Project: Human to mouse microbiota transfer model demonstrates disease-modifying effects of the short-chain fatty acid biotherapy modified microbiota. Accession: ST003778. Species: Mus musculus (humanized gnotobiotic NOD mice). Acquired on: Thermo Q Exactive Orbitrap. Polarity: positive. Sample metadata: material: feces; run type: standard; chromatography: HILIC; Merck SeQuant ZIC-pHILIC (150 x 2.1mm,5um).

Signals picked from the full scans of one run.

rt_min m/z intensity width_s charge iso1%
27.41 145.0974 4.8e5 12 - -
27.41 270.2436 4.7e5 11 - -
27.41 327.2279 4.6e5 17 - -
27.41 212.1751 4.5e5 9 - -
27.41 300.2898 4.4e5 8 - -
27.42 227.1758 1.2e8 31 1 13
27.42 276.1962 5.1e7 26 1 19
27.42 341.2627 3.6e7 68 1 3
27.42 278.2132 4.0e6 19 1 19
27.42 177.0551 3.2e6 25 - -
27.42 360.1814 2.7e6 18 - -
27.42 472.3777 2.4e6 36 - -
27.42 209.1651 1.9e6 18 - -
27.42 238.1444 1.5e6 30 - -
27.42 338.3418 1.4e6 18 - -
27.42 243.2069 1.2e6 16 - -
27.42 197.1291 1.1e6 18 - -
27.42 295.2382 1.1e6 21 - -
27.42 327.0087 9.9e5 23 - -
27.42 453.2593 6.8e5 6 - -
27.42 249.2063 6.6e5 27 - -
27.42 222.1855 6.4e5 7 - -
27.42 244.2278 6.2e5 15 - -
27.42 310.2014 6.1e5 30 - -
27.42 286.3105 4.8e5 15 - -
27.42 399.2517 4.7e5 13 - -
27.42 186.1493 4.6e5 18 - -
27.42 142.0866 4.6e5 21 - -
27.42 217.1803 4.5e5 24 - -
27.44 149.0236 4.8e6 25 1 13
27.44 383.2176 3.1e6 33 1 26
27.44 238.1807 1.6e6 22 - -
27.44 453.4101 1.6e6 55 - -
27.44 192.1388 1.5e6 25 - -
27.44 453.2914 1.3e6 27 - -
27.44 212.1650 1.3e6 15 - -
27.44 171.1496 9.1e5 33 - -
27.44 214.1806 8.3e5 17 - -
27.44 371.3277 6.2e5 16 - -
27.44 198.1492 6.2e5 22 - -
27.44 292.1905 6.1e5 34 - -
27.44 213.1779 6.1e5 13 - -
27.44 173.1654 5.8e5 22 - -
27.44 117.0911 5.7e5 15 - -
27.44 85.1893 5.0e5 67 - -
27.44 339.2510 4.9e5 8 - -
27.44 193.1341 4.8e5 28 - -
27.44 299.2590 4.7e5 17 - -
27.44 254.2482 4.6e5 8 - -
27.44 229.1911 4.2e5 14 - -
27.46 400.2446 4.7e6 34 1 29
27.46 227.6775 3.0e6 65 - -
27.46 172.1336 2.5e6 44 - -
27.46 220.1335 2.2e6 23 1 22
27.46 343.2944 1.2e6 19 - -
27.46 208.1702 1.0e6 23 - -
27.46 329.0061 8.3e5 20 - -
27.46 353.2069 8.0e5 18 - -
27.46 202.2169 7.6e5 15 - -
27.46 252.1594 7.5e5 16 - -
27.46 337.1981 6.5e5 43 - -
27.46 461.8573 5.7e5 9 - -
27.46 200.0746 5.7e5 22 - -
27.46 274.1805 5.3e5 20 - -
27.46 237.1857 4.4e5 7 - -
27.46 371.2642 4.2e5 6 - -
27.46 183.1748 4.2e5 27 - -
27.47 144.1386 3.6e6 19 - -
27.47 277.2299 2.1e6 77 - -
27.47 85.0640 1.3e6 65 - -
27.47 215.1756 1.2e6 16 - -
27.47 155.1182 1.2e6 26 - -
27.47 224.1650 8.5e5 20 - -
27.47 100.1124 8.1e5 32 - -
27.47 217.1589 7.1e5 6 - -
27.47 97.6839 6.1e5 30 - -
27.47 169.1340 5.2e5 29 - -
27.47 178.0584 4.8e5 25 - -
27.47 128.0708 4.7e5 19 - -
27.49 341.7642 7.9e6 62 - -
27.49 462.3513 1.1e6 27 - -
27.49 362.2417 8.7e5 24 - -
27.49 253.1798 7.9e5 19 - -
27.49 187.1447 7.9e5 7 - -
27.49 198.1857 7.3e5 20 - -
27.49 290.1867 6.8e5 17 - -
27.49 155.1071 6.3e5 25 - -
27.49 177.1278 6.2e5 30 - -
27.49 340.8175 6.1e5 14 - -
27.49 109.1013 5.9e5 19 - -
27.49 261.1598 5.7e5 21 - -
27.49 250.1798 5.4e5 20 - -
27.49 205.0866 5.1e5 19 - -
27.49 352.3054 4.9e5 13 - -
27.49 195.1024 4.3e5 8 - -
27.50 340.2597 3.8e8 67 2 42
27.50 453.3442 2.3e8 66 1 27
27.50 679.5117 7.0e7 65 1 43
27.50 470.3708 4.4e7 66 1 29
27.50 222.1492 3.7e6 21 1 20
27.50 702.4958 1.4e6 35 - -
27.50 253.1917 1.4e6 20 - -
27.50 361.1841 7.7e5 18 - -
27.50 154.1229 7.2e5 23 - -
27.50 156.1386 7.2e5 15 - -
27.50 113.3347 7.0e5 30 - -
27.50 163.1332 7.0e5 15 - -
27.50 280.1627 6.8e5 15 - -
27.50 435.3302 6.2e5 7 - -
27.50 229.2003 5.9e5 23 - -
27.50 111.0442 5.4e5 6 - -
27.50 255.2076 5.3e5 19 - -
27.50 239.1751 4.8e5 18 - -
27.50 100.1091 4.4e5 12 - -
27.52 696.5386 9.2e6 64 1 42
27.52 200.2014 6.9e6 18 1 13
27.52 475.3258 2.8e6 21 - -
27.52 316.1890 1.8e6 17 - -
27.52 229.1818 1.6e6 21 - -
27.52 393.3123 1.2e6 25 - -
27.52 150.1128 1.0e6 34 - -
27.52 194.1547 9.1e5 11 - -
27.52 129.1024 8.2e5 19 - -
27.52 100.0758 6.3e5 17 - -
27.52 214.2172 5.8e5 17 - -
27.52 277.7310 5.4e5 22 - -
27.52 224.1007 4.9e5 17 - -
27.52 227.2061 4.9e5 8 - -
27.52 249.1582 4.7e5 9 - -
27.52 224.1859 4.5e5 25 - -
27.53 340.2165 3.5e6 56 2 37
27.53 172.1700 2.6e6 17 - -
27.53 340.2941 2.6e6 38 - -
27.53 227.1523 1.1e6 17 - -
27.53 313.1759 9.0e5 22 - -
27.53 166.0868 8.5e5 21 - -
27.53 248.1649 8.4e5 18 - -
27.53 186.1858 7.4e5 23 - -
27.53 271.2019 7.1e5 17 - -
27.53 432.8865 4.7e5 17 - -
27.53 128.1072 4.2e5 14 - -
27.55 340.3158 1.6e6 49 - -
27.55 228.2324 1.5e6 22 - -
27.55 199.1805 4.4e5 24 - -
27.56 340.1916 2.7e6 15 - -
27.56 123.0555 1.4e6 23 - -
27.56 453.2392 1.3e6 5 - -
27.56 227.1389 1.0e6 13 - -
27.56 454.8492 5.7e5 16 - -
27.56 196.1702 5.4e5 10 - -
27.58 405.1992 1.3e6 27 - -
27.58 247.1808 7.7e5 24 - -
27.58 476.3289 7.3e5 21 - -
27.58 157.1340 4.3e5 29 - -
27.59 234.1339 1.1e6 33 - -
27.59 210.1856 9.0e5 23 - -
27.59 142.1229 5.3e5 30 - -
27.62 156.1134 5.8e5 20 - -
27.64 331.7558 1.3e6 25 - -
27.64 256.2639 6.2e5 22 - -
27.65 310.2435 4.3e5 8 - -
27.67 195.1235 8.5e5 24 - -
27.69 225.1966 3.1e6 20 - -
27.69 698.5442 1.1e6 28 - -
27.69 222.1127 5.0e5 53 - -
27.70 343.3079 7.2e5 8 - -
27.70 243.1703 4.3e5 18 - -
27.72 236.0742 9.7e5 17 - -
27.72 253.0470 6.7e5 17 - -
27.75 332.2584 4.2e5 4 - -
27.76 340.2039 1.4e6 53 - -
27.76 180.1024 1.3e6 22 - -
27.76 250.0515 4.8e5 50 - -
27.78 701.4942 3.8e6 36 - -
27.78 340.3281 1.6e6 28 2 43
27.78 340.1787 8.6e5 5 - -
27.78 348.2573 8.4e5 57 2 38
27.78 453.4487 8.1e5 15 - -
27.78 453.2590 6.4e5 27 - -
27.79 498.3194 5.5e5 6 - -
27.81 299.2592 5.6e5 13 - -
27.82 454.8488 5.8e5 42 - -
27.85 340.7952 6.4e5 5 - -
27.85 218.1544 5.9e5 25 - -
27.87 198.0048 1.2e6 15 - -
27.87 352.2529 6.6e5 16 - -
27.87 150.0917 4.5e5 19 - -
27.87 178.1232 4.3e5 18 - -
27.90 453.8457 7.1e6 64 - -
27.90 213.1782 6.6e5 30 - -
27.92 340.3027 2.4e6 65 - -
27.92 461.8563 5.2e5 22 - -
27.93 340.1796 1.1e6 11 - -
27.95 351.2506 4.5e6 62 2 48
27.98 234.9182 7.0e5 13 - -
27.98 139.0182 4.4e5 45 - -
27.99 168.9464 6.6e5 24 - -
28.06 331.2544 3.1e6 65 - -
28.07 340.7177 1.1e6 25 - -
28.07 97.9915 6.2e5 41 - -
